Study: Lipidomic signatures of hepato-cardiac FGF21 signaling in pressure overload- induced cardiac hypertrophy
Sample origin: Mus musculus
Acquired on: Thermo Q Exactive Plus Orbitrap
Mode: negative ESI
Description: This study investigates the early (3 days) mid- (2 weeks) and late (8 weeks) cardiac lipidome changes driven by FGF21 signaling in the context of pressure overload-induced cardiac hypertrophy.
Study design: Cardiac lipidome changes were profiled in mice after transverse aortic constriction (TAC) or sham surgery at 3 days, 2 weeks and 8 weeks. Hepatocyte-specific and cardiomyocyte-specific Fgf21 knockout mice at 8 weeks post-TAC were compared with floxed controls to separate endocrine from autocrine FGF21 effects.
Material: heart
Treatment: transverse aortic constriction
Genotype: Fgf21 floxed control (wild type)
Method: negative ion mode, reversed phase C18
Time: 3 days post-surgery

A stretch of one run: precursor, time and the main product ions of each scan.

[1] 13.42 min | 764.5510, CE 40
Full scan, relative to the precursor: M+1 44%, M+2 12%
(115.9193, 1000);(158.9745, 230)

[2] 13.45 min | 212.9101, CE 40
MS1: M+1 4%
(68.9942, 45);(112.9840, 45);(116.9944, 46);(118.9228, 1000);(144.9899, 31);(152.9949, 35);(164.9956, 43);(192.9896, 98);(212.9105, 268)

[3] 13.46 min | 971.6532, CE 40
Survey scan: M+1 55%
(99.9242, 32);(115.9193, 1000);(116.9272, 33);(158.9744, 306)

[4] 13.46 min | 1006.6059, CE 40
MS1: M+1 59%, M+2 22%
(78.9575, 682);(89.9241, 145);(90.9221, 520);(90.9319, 926);(91.9298, 829);(93.9455, 205);(107.9249, 340);(108.9333, 70);(109.9403, 212);(146.9222, 169);
(147.9204, 129);(149.9357, 1000);(192.9284, 315);(193.9257, 725);(282.9698, 67);(473.2053, 77);(549.0835, 78);(604.3376, 82);(616.3406, 188);(900.5781, 367);
(975.0680, 89)

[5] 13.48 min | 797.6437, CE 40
(78.9575, 1000);(168.0421, 187)

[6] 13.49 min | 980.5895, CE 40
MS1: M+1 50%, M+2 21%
(78.9574, 637);(89.9242, 236);(90.9222, 539);(90.9319, 1000);(91.9298, 797);(93.9456, 177);(107.9249, 270);(109.9404, 185);(146.9220, 125);(149.9357, 817);
(192.9272, 342);(193.9263, 640);(346.9982, 70);(590.3273, 175);(634.8832, 81);(648.3607, 64);(675.8563, 66);(682.6578, 66);(714.4599, 73);(771.2121, 72);
(775.1787, 99);(874.5640, 213)

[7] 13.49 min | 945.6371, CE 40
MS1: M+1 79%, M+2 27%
(115.9193, 1000);(158.9744, 351)

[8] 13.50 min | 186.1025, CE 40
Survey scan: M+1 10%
(97.9298, 35);(116.9943, 59);(145.0753, 47);(158.8927, 91);(166.9916, 47);(170.0709, 170);(186.1026, 1000)

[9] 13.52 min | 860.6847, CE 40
(78.9574, 547);(80.9618, 45);(168.0419, 107);(255.2338, 125);(283.2641, 414);(309.2796, 1000);(337.3118, 156);(508.3412, 33);(800.6218, 818)

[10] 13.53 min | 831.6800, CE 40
(78.9575, 1000);(168.0421, 257);(771.6405, 720)

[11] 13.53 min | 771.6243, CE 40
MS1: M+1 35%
(78.9575, 1000);(168.0421, 201)

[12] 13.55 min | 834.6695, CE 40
(78.9575, 1000);(80.9617, 85);(168.0421, 155);(169.0456, 42);(170.0471, 32);(255.2330, 262);(283.2641, 921);(311.2952, 154);(772.6462, 54);(773.6503, 58);
(774.6268, 838)
